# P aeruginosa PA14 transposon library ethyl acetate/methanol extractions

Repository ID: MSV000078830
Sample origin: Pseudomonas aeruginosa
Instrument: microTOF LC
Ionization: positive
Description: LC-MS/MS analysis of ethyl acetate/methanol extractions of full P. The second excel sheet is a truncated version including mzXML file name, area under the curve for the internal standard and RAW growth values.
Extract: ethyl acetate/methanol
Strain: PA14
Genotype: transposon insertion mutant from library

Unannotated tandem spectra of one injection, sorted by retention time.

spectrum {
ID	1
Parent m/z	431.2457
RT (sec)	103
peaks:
217.119[100]  157.104[16]  197.131[13]  300.124[13]  142.116[13]
180.079[13]  70.066[11]  160.022[11]  215.132[11]  86.088[10]
235.095[8]  247.130[8]  140.084[8]  147.080[8]  154.048[8]
153.108[7]  187.147[7]  141.104[7]  232.134[7]  260.204[7]
384.157[7]  160.095[7]  218.124[6]  239.129[6]  296.118[6]
310.178[6]  182.094[6]  231.110[6]
}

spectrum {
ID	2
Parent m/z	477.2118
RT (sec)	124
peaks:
229.152[100]  477.205[31]  168.063[26]  230.167[16]  151.059[16]
150.060[15]  378.122[13]  157.098[11]  237.129[11]  214.053[11]
249.092[11]  282.137[10]  383.159[10]  201.129[10]  281.085[10]
235.070[9]  232.785[8]  295.164[8]  381.925[8]  132.099[7]
112.086[7]  215.140[7]  263.050[7]  304.235[7]  360.122[7]
74.053[6]  183.139[6]  244.129[6]
}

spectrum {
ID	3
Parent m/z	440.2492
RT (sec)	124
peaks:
212.103[100]  229.155[36]  327.174[31]  195.077[26]  213.089[26]
196.058[25]  211.143[24]  230.112[21]  328.166[19]  167.084[19]
183.150[18]  326.197[17]  70.061[14]  125.072[14]  86.092[12]
354.147[11]  115.084[10]  325.194[10]  171.076[10]  184.111[10]
209.126[10]  381.090[9]  314.108[9]  185.109[8]  264.157[8]
214.075[8]  227.150[8]  233.135[8]
}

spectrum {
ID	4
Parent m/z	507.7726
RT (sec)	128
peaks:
217.117[100]  314.169[91]  363.177[50]  266.123[33]  473.221[27]
110.072[21]  237.115[21]  191.083[20]  226.124[19]  346.153[19]
474.208[19]  235.120[19]  446.212[18]  249.093[17]  70.064[17]
315.166[16]  294.175[16]  364.168[15]  155.094[14]  252.145[14]
345.169[13]  491.242[13]  173.083[12]  180.110[12]  209.087[12]
322.180[11]  208.108[11]  181.103[10]
}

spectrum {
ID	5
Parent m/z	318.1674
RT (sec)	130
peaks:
300.172[100]  227.118[67]  244.168[53]  301.168[34]  147.113[30]
255.114[27]  181.100[23]  120.081[21]  130.080[18]  153.102[17]
228.119[16]  226.157[15]  215.111[15]  123.086[13]  203.115[12]
102.091[12]  209.130[12]  256.118[12]  121.086[11]  158.056[11]
100.077[10]  131.077[10]  283.120[10]  163.069[10]  133.046[8]
70.061[8]  199.132[8]  132.041[8]
}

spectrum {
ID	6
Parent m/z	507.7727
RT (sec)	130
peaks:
217.120[100]  314.174[73]  474.208[50]  266.125[37]  346.155[36]
363.176[29]  328.186[28]  110.070[26]  345.166[19]  208.107[16]
445.229[16]  191.079[15]  237.118[15]  155.092[15]  209.095[15]
491.235[14]  70.067[14]  446.211[12]  327.154[12]  235.118[10]
362.195[10]  473.224[10]  300.149[10]  181.098[10]  476.258[10]
159.090[9]  315.166[9]  199.114[8]
}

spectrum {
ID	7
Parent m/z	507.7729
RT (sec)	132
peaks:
217.118[100]  314.173[47]  266.125[41]  474.210[34]  110.070[33]
363.179[33]  346.154[28]  345.165[25]  191.084[23]  328.180[22]
237.117[20]  491.233[17]  473.222[17]  70.065[14]  155.093[14]
315.174[13]  208.108[13]  235.118[12]  218.121[12]  181.095[12]
446.217[12]  249.096[11]  180.112[11]  209.095[10]  342.186[10]
347.155[10]  223.120[9]  364.183[9]
}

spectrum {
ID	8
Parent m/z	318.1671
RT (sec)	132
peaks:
300.171[100]  255.110[28]  227.120[26]  244.167[24]  301.176[18]
70.065[18]  120.081[14]  217.133[13]  181.096[12]  125.077[7]
129.098[7]  147.113[7]  228.126[7]  283.137[7]  245.124[7]
130.085[7]  282.156[6]  301.085[6]  254.141[5]  209.135[5]
177.089[5]  84.077[4]  102.094[4]  176.098[4]  226.164[4]
199.121[4]  229.085[4]  198.133[4]
}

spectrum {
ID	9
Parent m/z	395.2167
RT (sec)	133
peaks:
266.124[100]  110.070[97]  155.092[67]  217.118[58]  249.098[38]
227.102[22]  70.063[21]  322.175[21]  235.115[17]  209.120[17]
300.146[17]  199.103[16]  195.114[14]  244.123[14]  156.092[13]
363.176[13]  176.084[12]  211.140[12]  120.085[11]  346.150[11]
111.071[10]  149.050[10]  167.065[10]  183.149[10]  189.119[10]
101.068[9]  129.098[9]  169.128[9]
}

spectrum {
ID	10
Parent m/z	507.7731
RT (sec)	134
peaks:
217.116[100]  314.169[71]  363.173[43]  266.125[41]  474.207[41]
110.071[39]  191.082[38]  345.164[37]  473.222[25]  346.155[20]
235.119[19]  208.109[17]  155.094[16]  491.236[16]  315.174[15]
181.100[13]  446.214[13]  237.117[13]  295.147[12]  476.260[12]
328.156[12]  328.685[12]  475.209[11]  209.094[11]  199.111[11]
445.224[11]  70.065[10]  300.146[10]
}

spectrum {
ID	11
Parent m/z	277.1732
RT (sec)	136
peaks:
183.149[100]  211.146[66]  169.132[59]  70.065[45]  147.077[38]
86.095[35]  227.098[31]  244.130[30]  130.048[23]  84.042[23]
184.151[20]  98.059[15]  212.148[14]  72.081[13]  193.131[11]
197.124[11]  137.066[9]  127.085[9]  167.155[9]  264.211[9]
151.121[8]  71.073[7]  170.140[7]  152.125[7]  143.118[7]
198.150[7]  141.142[7]  100.075[6]
}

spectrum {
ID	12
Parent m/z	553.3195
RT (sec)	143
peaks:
229.153[100]  244.130[90]  230.122[39]  212.108[34]  183.145[32]
167.081[26]  211.148[25]  184.104[23]  308.161[23]  309.141[23]
307.177[20]  325.193[17]  304.691[16]  147.080[15]  314.169[15]
213.094[14]  278.105[14]  70.061[13]  195.100[12]  310.177[12]
343.198[12]  181.090[12]  198.137[12]  407.257[12]  87.099[12]
215.141[12]  186.073[11]  245.119[11]
}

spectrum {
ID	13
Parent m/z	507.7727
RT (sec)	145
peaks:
217.117[100]  314.170[48]  473.223[34]  266.123[33]  328.185[31]
474.213[31]  181.098[27]  345.170[24]  235.117[23]  363.171[22]
346.156[20]  208.101[18]  221.103[18]  218.125[17]  191.080[16]
110.071[16]  316.157[15]  476.258[15]  183.154[14]  267.113[14]
448.260[14]  182.098[13]  199.115[13]  300.154[13]  237.123[13]
245.121[13]  272.146[12]  259.126[11]
}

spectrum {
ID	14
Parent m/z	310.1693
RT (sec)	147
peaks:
244.165[100]  147.113[41]  217.134[37]  226.154[35]  120.079[27]
70.062[19]  245.159[11]  300.164[10]  254.092[8]  130.082[8]
301.180[8]  193.049[7]  227.126[7]  123.065[6]  196.072[6]
209.135[6]  228.169[6]  84.074[6]  171.068[6]  181.113[6]
98.060[6]  201.129[6]  286.091[6]  182.155[5]  304.168[5]
105.053[5]  140.047[5]  148.071[5]
}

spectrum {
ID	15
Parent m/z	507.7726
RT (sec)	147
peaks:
217.118[100]  314.172[79]  266.127[59]  473.226[44]  474.217[43]
363.175[42]  235.118[26]  446.205[25]  209.092[25]  195.114[24]
346.149[24]  213.122[23]  110.075[23]  302.157[23]  328.677[23]
491.230[22]  327.176[20]  246.127[19]  272.134[19]  300.145[19]
245.121[18]  249.107[18]  448.255[18]  218.110[17]  237.123[16]
238.120[16]  310.168[15]  155.088[14]
}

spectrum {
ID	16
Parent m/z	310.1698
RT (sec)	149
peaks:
244.165[100]  217.132[69]  147.113[59]  226.152[34]  120.081[32]
70.065[30]  104.053[22]  125.068[20]  129.102[19]  84.079[16]
245.162[16]  300.169[15]  130.088[14]  218.140[13]  131.090[11]
209.139[8]  286.156[8]  121.083[8]  148.117[8]  181.091[8]
176.064[7]  110.070[7]  153.093[7]  260.997[7]  106.051[6]
152.069[6]  175.101[6]  85.082[5]
}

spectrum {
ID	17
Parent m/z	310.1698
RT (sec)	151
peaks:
244.166[100]  217.134[46]  120.081[31]  147.113[25]  84.080[24]
130.084[20]  218.141[16]  70.064[16]  226.159[10]  129.100[9]
115.088[9]  209.125[9]  300.173[9]  227.136[7]  245.168[6]
104.055[6]  228.102[6]  121.082[5]  181.104[5]  148.112[4]
219.152[4]  301.180[4]  85.064[3]  126.053[3]  153.071[3]
103.054[3]  203.122[3]  106.049[3]
}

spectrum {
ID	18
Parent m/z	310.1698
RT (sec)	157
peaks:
84.080[100]  244.165[93]  217.132[75]  226.155[48]  120.080[44]
147.116[39]  300.168[37]  245.163[27]  130.086[23]  104.054[20]
70.065[20]  260.102[18]  168.096[15]  204.087[14]  124.078[14]
301.180[14]  166.069[13]  209.123[13]  125.096[13]  150.079[12]
140.069[12]  229.094[12]  148.071[11]  181.098[11]  242.150[11]
275.136[11]  169.091[11]  207.093[10]
}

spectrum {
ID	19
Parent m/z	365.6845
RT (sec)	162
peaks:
167.082[100]  244.164[41]  147.113[24]  217.135[14]  120.080[13]
226.154[12]  255.150[10]  122.056[8]  130.095[8]  131.090[8]
229.112[8]  245.122[8]  257.129[8]  96.081[8]  169.089[7]
220.115[7]  165.134[7]  278.073[7]  172.111[7]  70.066[7]
211.056[6]  233.096[6]  264.147[6]  256.159[6]  282.158[6]
217.996[6]  285.121[6]  166.131[5]
}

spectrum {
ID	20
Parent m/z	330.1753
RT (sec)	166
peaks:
298.150[100]  169.094[52]  183.111[41]  141.101[37]  199.111[35]
217.135[35]  299.163[28]  316.170[25]  270.159[21]  245.142[21]
120.079[19]  218.134[19]  271.163[19]  84.042[15]  165.102[15]
70.065[14]  227.098[13]  191.026[12]  118.089[12]  152.085[12]
102.054[10]  142.110[10]  103.057[10]  225.121[10]  277.138[10]
170.110[9]  191.114[9]  298.371[9]
}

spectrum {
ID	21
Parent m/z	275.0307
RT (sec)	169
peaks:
275.027[100]  155.988[10]  247.032[10]  242.047[9]  260.009[7]
226.046[6]  135.075[5]  108.054[5]  184.083[5]  234.959[5]
140.971[5]  148.048[5]  202.070[5]  93.038[5]  174.048[5]
176.022[5]  178.037[5]  241.105[5]  269.143[5]  73.015[4]
98.015[4]  134.070[4]  194.904[4]  170.085[4]  206.012[4]
258.122[4]  123.015[3]  154.991[3]
}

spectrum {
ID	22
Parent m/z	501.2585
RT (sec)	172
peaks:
230.114[100]  155.080[68]  337.223[47]  183.146[47]  213.086[41]
217.131[26]  233.128[22]  136.075[21]  301.196[18]  214.085[16]
240.168[15]  261.122[15]  252.133[13]  262.131[12]  399.193[11]
245.137[10]  127.087[10]  231.112[10]  390.185[9]  302.156[9]
204.135[9]  388.214[8]  133.060[8]  70.065[8]  120.080[7]
195.078[7]  365.220[7]  382.248[7]
}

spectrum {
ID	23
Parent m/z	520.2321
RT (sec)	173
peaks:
391.677[100]  475.726[60]  394.187[36]  272.131[31]  476.221[22]
301.140[20]  430.693[19]  477.727[19]  245.130[16]  299.130[16]
318.154[15]  383.683[15]  338.156[14]  394.692[13]  233.125[13]
409.666[13]  463.719[12]  264.157[12]  358.139[12]  454.174[12]
91.051[11]  372.676[11]  337.155[11]  512.243[11]  229.171[11]
445.697[11]  134.070[10]  197.144[10]
}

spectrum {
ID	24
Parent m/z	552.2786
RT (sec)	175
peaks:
439.191[100]  552.278[98]  229.157[40]  440.195[22]  296.145[20]
342.144[20]  211.142[17]  261.120[16]  337.213[15]  183.149[14]
230.156[13]  233.135[13]  394.216[11]  252.135[11]  331.165[10]
134.993[10]  136.074[10]  144.126[10]  340.216[10]  197.126[10]
213.117[10]  223.161[9]  377.651[9]  381.189[9]  421.181[9]
506.212[9]  269.163[8]  549.999[8]
}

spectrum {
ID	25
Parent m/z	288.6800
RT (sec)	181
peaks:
110.070[100]  178.135[81]  223.157[59]  251.150[29]  229.172[19]
224.153[19]  206.135[17]  270.187[16]  70.063[13]  83.060[13]
111.072[12]  159.088[10]  203.104[10]  150.102[10]  129.105[9]
176.072[9]  286.192[9]  166.143[8]  233.150[8]  225.156[7]
169.131[7]  220.153[7]  274.196[7]  116.075[7]  138.070[7]
160.078[6]  179.136[6]  268.161[6]
}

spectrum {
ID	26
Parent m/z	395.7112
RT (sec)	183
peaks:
245.130[100]  136.075[78]  217.133[60]  70.064[47]  233.128[39]
261.125[34]  205.135[33]  229.148[25]  137.072[16]  218.162[16]
286.173[15]  120.084[15]  246.132[15]  105.066[14]  290.150[13]
183.162[13]  238.125[13]  119.040[12]  390.186[12]  392.179[11]
156.088[10]  319.075[10]  123.117[10]  227.119[10]  329.196[10]
155.082[9]  234.119[9]  276.163[9]
}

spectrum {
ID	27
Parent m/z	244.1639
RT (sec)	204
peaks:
159.067[100]  172.076[50]  210.094[37]  212.104[32]  158.065[26]
160.066[24]  161.064[22]  175.059[22]  146.064[21]  202.079[21]
144.042[18]  184.078[16]  185.074[15]  186.076[14]  162.061[13]
173.074[13]  197.082[12]  198.095[11]  200.064[11]  147.064[10]
176.064[10]  199.028[10]  242.177[8]
}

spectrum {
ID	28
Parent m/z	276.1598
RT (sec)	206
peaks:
258.146[100]  184.077[34]  175.064[27]  274.175[27]  198.087[22]
188.078[19]  186.055[18]  259.159[16]  159.064[16]  174.054[15]
160.071[15]  158.061[14]  176.064[11]  214.084[11]  201.075[10]
215.074[9]  146.057[8]  199.095[8]  155.070[8]  162.057[8]
147.064[8]  187.056[8]  189.067[8]  194.913[8]  241.154[8]
130.063[7]  131.061[7]  84.959[7]
}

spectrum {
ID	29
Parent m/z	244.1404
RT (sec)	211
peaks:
159.069[100]  158.059[39]  162.056[32]  172.074[32]  130.064[30]
160.068[30]  197.079[28]  198.088[24]  188.072[21]  175.063[20]
200.109[20]  170.060[20]  174.054[19]  146.057[13]  176.071[13]
199.088[13]  132.048[12]  214.083[12]  226.105[11]  184.081[11]
173.078[11]  183.066[11]  213.104[11]  69.067[10]  163.142[10]
186.076[10]  203.122[10]  105.040[10]
}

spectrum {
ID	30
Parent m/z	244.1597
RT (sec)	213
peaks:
159.068[100]  172.076[81]  184.075[23]  173.074[22]  158.055[21]
242.150[20]  146.053[16]  175.063[16]  160.075[16]  186.094[14]
185.081[12]  188.069[11]  227.928[10]  156.040[9]  176.072[9]
226.123[9]  130.053[9]  168.080[8]  103.051[8]  145.054[8]
181.098[8]  183.059[8]  158.978[8]  237.879[7]  194.033[7]
214.123[7]
}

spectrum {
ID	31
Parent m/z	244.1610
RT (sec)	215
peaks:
159.069[100]  172.076[90]  184.074[59]  185.080[45]  160.073[41]
186.063[30]  173.086[25]  158.057[21]  171.068[19]  242.157[19]
200.069[15]  212.113[14]  143.118[13]  144.065[12]  188.082[10]
198.094[10]  174.057[10]  163.060[9]  146.064[9]  175.086[9]
217.137[8]  216.115[7]
}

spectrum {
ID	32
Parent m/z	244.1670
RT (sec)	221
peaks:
244.170[100]  159.069[42]  172.076[23]  184.075[16]  175.060[16]
185.080[14]  160.068[13]  242.158[13]  147.062[12]  173.083[8]
146.059[7]  186.063[7]  177.059[6]  130.064[5]  165.140[5]
227.082[4]  117.059[4]  182.990[4]  174.065[4]  187.082[4]
188.060[4]  192.058[4]  170.052[4]  158.061[3]  199.100[3]
124.107[3]  189.110[3]  214.086[3]
}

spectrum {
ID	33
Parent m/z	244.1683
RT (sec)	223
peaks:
244.171[100]  159.069[47]  172.073[21]  184.075[14]  160.071[12]
242.153[11]  175.067[9]  185.081[8]  173.081[8]  186.086[6]
226.104[3]  162.052[3]  120.048[3]  120.141[3]  146.061[2]
214.123[2]  203.095[2]  118.061[2]  158.053[2]  211.075[2]
177.038[2]  188.084[2]  200.063[2]  159.837[2]  174.057[2]
183.905[2]  176.072[2]
}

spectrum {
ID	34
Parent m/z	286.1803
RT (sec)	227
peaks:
286.181[100]  270.187[79]  159.066[55]  175.065[55]  184.073[49]
198.096[37]  172.077[36]  160.078[32]  199.089[32]  162.052[31]
202.094[23]  210.086[20]  247.140[17]  185.085[17]  188.065[15]
133.053[12]  156.080[12]  171.076[12]  183.072[11]  173.083[11]
200.068[11]  196.081[10]  223.009[10]  198.229[10]  177.114[10]
226.127[9]  174.053[9]  197.086[9]
}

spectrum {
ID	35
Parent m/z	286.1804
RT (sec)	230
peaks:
286.181[100]  159.066[79]  270.183[54]  160.072[43]  198.090[43]
184.075[42]  175.060[41]  186.058[39]  158.062[36]  172.074[25]
162.053[21]  176.058[19]  185.082[18]  130.068[15]  240.147[12]
284.187[12]  183.063[11]  200.104[11]  169.097[11]  212.110[11]
284.078[9]  188.065[9]  132.053[9]  118.061[8]  187.099[8]
271.179[8]  110.070[7]  166.061[7]
}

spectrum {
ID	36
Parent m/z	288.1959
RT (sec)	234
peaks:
288.198[100]  286.182[72]  184.076[48]  159.069[42]  198.091[32]
270.186[30]  175.059[27]  162.053[19]  160.075[18]  186.083[18]
176.069[17]  173.083[15]  271.191[15]  183.066[14]  158.060[14]
172.074[14]  200.069[11]  174.055[9]  255.160[8]  188.074[8]
202.079[7]  130.063[7]  189.075[6]  121.044[6]  129.062[6]
132.056[6]  116.048[5]  268.163[5]
}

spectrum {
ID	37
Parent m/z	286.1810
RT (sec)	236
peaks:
286.183[100]  184.075[49]  198.091[47]  159.068[44]  175.059[28]
162.053[20]  158.058[16]  183.068[15]  160.073[13]  270.183[13]
174.055[12]  146.059[11]  172.075[11]  185.077[10]  176.072[10]
202.104[8]  284.199[8]  186.070[8]  199.097[7]  212.100[7]
201.066[7]  189.071[7]  200.081[6]  101.023[5]  226.125[5]
194.033[5]  240.140[5]  180.079[5]
}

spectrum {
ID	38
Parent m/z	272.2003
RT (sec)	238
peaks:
272.200[100]  159.067[41]  270.186[34]  172.077[30]  184.076[29]
185.083[16]  186.088[8]  175.062[5]  160.069[5]  173.080[5]
168.081[3]  158.058[3]  198.087[2]  200.100[2]  169.089[2]
162.051[2]  183.066[1]  118.061[1]  174.090[1]  188.074[1]
199.076[1]  202.079[1]  99.943[1]  117.055[1]  92.045[1]
183.207[1]  103.057[1]  147.142[1]
}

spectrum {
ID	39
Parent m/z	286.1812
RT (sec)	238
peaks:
286.181[100]  159.069[30]  198.089[27]  175.062[21]  184.073[17]
185.081[16]  162.057[14]  160.078[13]  158.060[13]  270.181[11]
172.077[11]  183.069[9]  186.060[9]  182.094[8]  147.063[8]
202.106[8]  146.057[7]  212.103[7]  188.066[7]  200.070[7]
226.121[7]  187.059[6]  199.091[6]  268.175[5]  173.080[5]
144.049[4]  224.105[4]  242.192[4]
}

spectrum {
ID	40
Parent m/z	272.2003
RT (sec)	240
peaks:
272.201[100]  270.186[54]  159.067[43]  185.082[27]  184.075[25]
172.074[16]  186.089[14]  173.080[6]  198.090[6]  175.065[5]
160.071[5]  146.054[3]  168.081[2]  145.057[2]  158.061[2]
174.093[2]  214.123[2]  162.055[2]  131.075[2]  176.070[2]
116.054[1]  130.063[1]  171.186[1]  189.080[1]
}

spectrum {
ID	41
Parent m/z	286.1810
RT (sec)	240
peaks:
286.181[100]  159.068[33]  198.092[32]  184.075[30]  175.062[22]
160.075[19]  172.073[16]  162.054[15]  186.060[14]  158.060[12]
156.080[9]  183.071[9]  146.062[7]  199.095[7]  240.138[7]
185.080[6]  212.108[6]  144.042[6]  168.088[6]  284.199[5]
143.072[4]  201.077[4]  268.166[4]  244.173[4]  188.065[4]
176.070[4]  67.053[4]  130.056[3]
}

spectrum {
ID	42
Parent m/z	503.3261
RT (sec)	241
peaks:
244.169[100]  260.164[37]  245.171[32]  261.168[13]  107.088[8]
272.215[7]  162.061[7]  500.278[7]  215.141[6]  186.055[6]
350.116[6]  420.404[5]
}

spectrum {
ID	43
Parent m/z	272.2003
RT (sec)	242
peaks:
272.201[100]  159.068[50]  270.186[41]  184.076[31]  172.075[25]
185.081[20]  186.090[11]  175.063[6]  173.079[6]  160.072[6]
168.082[6]  162.055[3]  188.074[3]  200.107[2]  146.058[2]
158.059[2]  199.097[2]  198.088[2]  120.048[1]  187.093[1]
183.064[1]  190.085[1]  174.081[1]
}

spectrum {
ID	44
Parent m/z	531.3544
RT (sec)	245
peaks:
260.163[100]  272.202[95]  270.186[86]  273.202[24]  261.173[10]
271.187[9]  159.064[9]  130.085[5]  509.502[5]  151.119[5]
329.150[5]  274.176[5]  212.123[4]  185.087[4]  167.032[4]
211.121[4]  487.329[4]  425.885[4]  199.100[4]  484.284[3]
172.069[3]  175.059[3]  298.139[3]  258.750[3]  270.908[2]
}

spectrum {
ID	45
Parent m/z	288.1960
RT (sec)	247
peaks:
288.196[100]  159.068[39]  286.182[37]  175.062[19]  162.053[16]
184.075[12]  198.094[12]  172.074[12]  186.082[11]  176.067[8]
185.082[7]  226.124[6]  158.063[5]  188.066[5]  144.042[5]
160.074[5]  173.082[5]  146.060[4]  199.093[4]  200.105[3]
170.062[3]  174.059[3]  183.070[3]  212.113[3]  147.070[3]
163.060[3]  202.090[3]  201.075[3]
}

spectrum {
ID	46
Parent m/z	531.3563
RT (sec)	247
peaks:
270.186[100]  272.201[78]  260.166[72]  273.204[23]  271.186[21]
274.188[17]  261.172[15]  185.087[9]  382.266[7]  195.145[5]
186.125[5]  147.057[4]  302.081[4]  353.152[4]  397.743[4]
429.299[4]  212.104[4]  379.102[4]  381.252[4]  175.059[4]
268.161[4]  365.159[4]  225.931[4]  277.244[3]  367.428[3]
358.201[3]  388.153[3]
}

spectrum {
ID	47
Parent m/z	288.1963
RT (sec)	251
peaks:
288.197[100]  159.068[32]  286.182[29]  184.075[16]  198.093[14]
162.055[13]  175.065[11]  186.087[11]  158.062[8]  172.077[8]
160.072[6]  185.082[6]  188.074[5]  270.185[5]  212.110[4]
147.064[4]  199.096[4]  240.136[4]  183.070[4]  146.058[3]
176.071[3]  202.090[3]  156.076[3]  214.117[2]  174.055[2]
226.124[2]  201.083[2]  177.069[2]
}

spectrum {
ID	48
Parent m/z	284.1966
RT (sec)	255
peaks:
184.076[100]  198.093[85]  159.068[51]  162.053[39]  175.061[37]
172.074[30]  186.058[29]  158.059[27]  183.067[23]  284.195[23]
240.137[19]  156.080[17]  212.105[16]  174.054[16]  199.099[15]
176.072[14]  185.087[14]  188.072[14]  146.058[11]  130.060[10]
182.104[9]  226.126[8]  170.061[8]  147.064[7]  268.176[7]
160.074[6]  116.047[6]  189.066[6]
}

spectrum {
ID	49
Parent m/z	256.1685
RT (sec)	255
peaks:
186.054[100]  184.076[36]  175.063[33]  159.067[27]  172.077[20]
256.170[19]  146.061[15]  188.071[12]  185.079[9]  158.061[8]
168.082[8]  147.073[8]  200.071[7]  160.065[6]  187.056[6]
198.091[6]  202.088[5]  176.070[5]  199.088[5]  234.949[4]
252.955[4]  195.109[4]  145.061[4]  201.084[4]  163.060[3]
183.067[3]  189.075[3]  211.121[3]
}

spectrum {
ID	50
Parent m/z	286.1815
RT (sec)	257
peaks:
286.181[100]  159.068[54]  184.075[31]  198.091[30]  172.076[24]
162.055[22]  175.064[19]  185.081[16]  158.060[15]  183.067[12]
160.072[10]  188.071[10]  212.107[8]  199.096[8]  146.057[7]
176.069[6]  186.077[5]  173.080[5]  284.200[5]  240.141[4]
132.041[4]  174.059[4]  226.129[4]  200.079[4]  144.045[4]
147.062[4]  156.078[3]  145.053[3]
}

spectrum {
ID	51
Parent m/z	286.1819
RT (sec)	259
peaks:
286.181[100]  159.068[56]  184.075[51]  198.091[46]  175.062[29]
162.055[28]  172.076[23]  158.059[19]  185.082[18]  183.067[16]
212.103[11]  199.097[10]  160.073[9]  284.198[8]  188.068[7]
186.079[6]  176.069[6]  240.138[6]  146.058[6]  130.068[5]
147.066[5]  156.074[5]  268.166[5]  214.115[5]  174.054[5]
202.083[4]  270.180[4]  171.068[4]
}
